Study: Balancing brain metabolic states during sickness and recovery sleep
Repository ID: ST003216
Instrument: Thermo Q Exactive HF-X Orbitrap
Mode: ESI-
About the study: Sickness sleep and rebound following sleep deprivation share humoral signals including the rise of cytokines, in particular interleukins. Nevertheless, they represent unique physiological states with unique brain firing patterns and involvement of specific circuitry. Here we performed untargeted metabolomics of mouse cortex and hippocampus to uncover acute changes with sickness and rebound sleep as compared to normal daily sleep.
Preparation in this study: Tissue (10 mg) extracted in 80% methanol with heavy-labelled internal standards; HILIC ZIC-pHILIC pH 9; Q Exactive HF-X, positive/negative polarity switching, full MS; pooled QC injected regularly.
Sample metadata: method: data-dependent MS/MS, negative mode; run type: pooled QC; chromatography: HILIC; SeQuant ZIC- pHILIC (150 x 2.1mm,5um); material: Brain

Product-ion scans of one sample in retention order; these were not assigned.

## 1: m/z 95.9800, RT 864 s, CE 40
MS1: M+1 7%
77.969	999
78.959	712
95.980	384

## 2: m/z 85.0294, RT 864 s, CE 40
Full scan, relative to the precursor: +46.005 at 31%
74.600	76
85.029	999

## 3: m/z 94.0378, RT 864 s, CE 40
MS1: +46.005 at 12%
66.035	70
75.990	26
76.970	451
78.959	223
94.038	999

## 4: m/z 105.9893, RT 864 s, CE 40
59.996	999
62.950	58
65.014	68
78.959	546
105.989	97

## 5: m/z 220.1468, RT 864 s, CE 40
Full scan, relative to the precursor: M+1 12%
55.036	14
55.039	10
117.053	9
148.053	65
154.009	11
198.792	9
205.123	299
220.147	999

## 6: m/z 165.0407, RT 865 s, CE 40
74.991	84
79.957	83
91.022	44
93.001	37
121.029	367
149.009	999
150.032	31
165.041	186

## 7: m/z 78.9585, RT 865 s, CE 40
78.919	6
78.959	999

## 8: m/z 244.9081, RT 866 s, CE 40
78.959	38
199.850	30
231.899	40
244.908	999

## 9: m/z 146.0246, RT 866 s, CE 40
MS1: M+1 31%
57.945	31
102.056	37
123.069	32
146.025	999

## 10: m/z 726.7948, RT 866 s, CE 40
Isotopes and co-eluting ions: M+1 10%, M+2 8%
78.959	82
156.946	112
276.890	100
278.868	203
338.859	65
356.856	410
374.867	999
550.830	224

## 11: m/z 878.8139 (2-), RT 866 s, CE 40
156.946	414
174.957	999
350.921	474
526.884	167

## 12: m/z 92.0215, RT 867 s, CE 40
59.967	41
60.967	51
74.991	239
75.990	999
75.994	174
92.021	166

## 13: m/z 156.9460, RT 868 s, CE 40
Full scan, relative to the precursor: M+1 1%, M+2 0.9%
78.959	999
156.946	858

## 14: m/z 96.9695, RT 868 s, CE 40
78.959	999
96.970	184

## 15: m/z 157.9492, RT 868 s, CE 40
78.959	999
79.963	85
80.963	49
157.950	767

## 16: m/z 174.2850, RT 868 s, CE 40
78.959	391
156.946	999

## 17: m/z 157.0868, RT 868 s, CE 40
78.959	999

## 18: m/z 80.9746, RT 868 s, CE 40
62.964	48
78.959	999
80.975	974

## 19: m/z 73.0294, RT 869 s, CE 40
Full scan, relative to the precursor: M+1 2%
60.970	8
73.029	999

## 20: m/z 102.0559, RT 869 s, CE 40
73.029	623
102.056	999

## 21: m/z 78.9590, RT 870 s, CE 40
78.919	6
78.959	999

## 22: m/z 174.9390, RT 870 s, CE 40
78.959	419
156.946	999

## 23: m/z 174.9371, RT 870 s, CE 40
78.959	422
156.946	999

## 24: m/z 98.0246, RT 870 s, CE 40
55.579	19
63.966	24
67.197	22
70.030	34
80.849	22
98.025	999

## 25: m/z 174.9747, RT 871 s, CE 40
78.959	421
156.946	999

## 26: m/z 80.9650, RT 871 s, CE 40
62.964	54
78.959	999
80.965	653

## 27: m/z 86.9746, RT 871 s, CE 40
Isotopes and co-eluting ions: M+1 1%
78.959	999

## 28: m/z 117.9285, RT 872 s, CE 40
74.025	10
100.926	245
117.929	999

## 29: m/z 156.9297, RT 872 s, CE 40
78.959	999

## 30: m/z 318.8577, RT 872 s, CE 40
158.925	403
220.881	47
238.892	999
318.858	380

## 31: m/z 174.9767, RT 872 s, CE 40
78.959	405
156.946	999

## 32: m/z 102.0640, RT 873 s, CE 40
73.029	267
102.064	999

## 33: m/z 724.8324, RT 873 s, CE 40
78.959	100
84.918	31
156.946	670
174.957	999
258.880	32
276.892	53
336.867	65
350.920	124
354.881	53
372.899	390

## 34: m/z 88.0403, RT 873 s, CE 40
58.034	79
78.959	999
80.963	903
88.040	602

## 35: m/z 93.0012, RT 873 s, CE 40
65.039	281
73.011	503
74.991	999
76.987	551
93.001	379

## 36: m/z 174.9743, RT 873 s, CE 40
78.959	404
156.946	999

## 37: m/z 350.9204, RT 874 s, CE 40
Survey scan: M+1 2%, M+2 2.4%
78.959	172
156.946	785
174.957	999

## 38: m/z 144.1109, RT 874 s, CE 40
83.050	71
99.926	350
101.061	66
144.111	999

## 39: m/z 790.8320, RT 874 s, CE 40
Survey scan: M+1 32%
78.959	83
156.946	578
174.956	999
231.928	147
287.910	67
350.921	262
511.708	78
779.620	78

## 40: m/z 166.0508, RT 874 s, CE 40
68.996	186
78.959	26
79.957	491
80.965	31
122.033	24
136.053	51
150.010	56
151.027	15
156.946	19
166.054	999

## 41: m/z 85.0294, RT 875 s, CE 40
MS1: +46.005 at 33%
57.034	113
85.029	999

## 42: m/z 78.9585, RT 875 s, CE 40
78.959	999

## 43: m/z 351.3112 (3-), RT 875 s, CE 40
78.959	87
156.946	646
174.957	999

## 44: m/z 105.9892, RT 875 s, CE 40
59.996	999
67.407	102
78.959	769

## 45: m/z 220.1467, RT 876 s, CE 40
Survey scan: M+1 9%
55.036	12
55.047	13
148.053	60
177.128	11
205.123	272
213.031	11
220.147	999

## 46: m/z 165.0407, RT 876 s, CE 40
74.991	98
79.957	67
91.022	31
93.034	32
121.029	339
149.009	999
165.041	190

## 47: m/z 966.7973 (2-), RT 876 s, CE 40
156.946	476
174.957	999
350.920	424
526.885	225
702.848	60

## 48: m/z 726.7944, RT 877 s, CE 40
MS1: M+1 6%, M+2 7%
78.959	90
156.946	112
276.890	95
278.868	233
338.858	56
356.856	459
374.867	999
550.831	210

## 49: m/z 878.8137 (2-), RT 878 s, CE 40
156.946	406
174.957	999
350.921	530
526.885	175

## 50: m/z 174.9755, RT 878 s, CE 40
78.959	405
156.946	999

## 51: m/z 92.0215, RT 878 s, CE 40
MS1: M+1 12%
59.967	78
60.967	54
74.991	260
75.990	999
75.994	161
92.021	185

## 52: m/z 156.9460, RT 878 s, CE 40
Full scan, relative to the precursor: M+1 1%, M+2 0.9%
78.959	999
156.946	970

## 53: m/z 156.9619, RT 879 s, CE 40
78.959	999

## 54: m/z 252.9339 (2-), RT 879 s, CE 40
56.693	32
59.798	33
71.373	30
73.467	31
78.959	100
86.609	33
125.954	36
151.198	32
167.226	33
178.477	31
216.913	165
230.531	64
230.553	33
234.923	999
275.041	34
304.278	39
338.504	39

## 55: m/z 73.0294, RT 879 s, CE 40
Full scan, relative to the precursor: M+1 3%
72.993	25
73.029	999

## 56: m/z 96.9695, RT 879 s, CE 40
78.959	999
96.970	178

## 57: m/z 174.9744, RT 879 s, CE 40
78.959	384
156.946	999

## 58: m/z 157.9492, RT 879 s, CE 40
78.959	999
79.963	99
80.963	47
157.950	814

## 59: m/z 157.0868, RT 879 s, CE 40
78.959	999

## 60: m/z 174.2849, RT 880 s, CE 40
78.959	389
156.946	999

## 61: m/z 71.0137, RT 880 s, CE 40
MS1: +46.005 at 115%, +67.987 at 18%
50.827	82
71.014	999

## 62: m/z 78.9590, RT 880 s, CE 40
78.919	7
78.959	999

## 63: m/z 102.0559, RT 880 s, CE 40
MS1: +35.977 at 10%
64.330	131
70.267	108
73.029	406
102.056	999
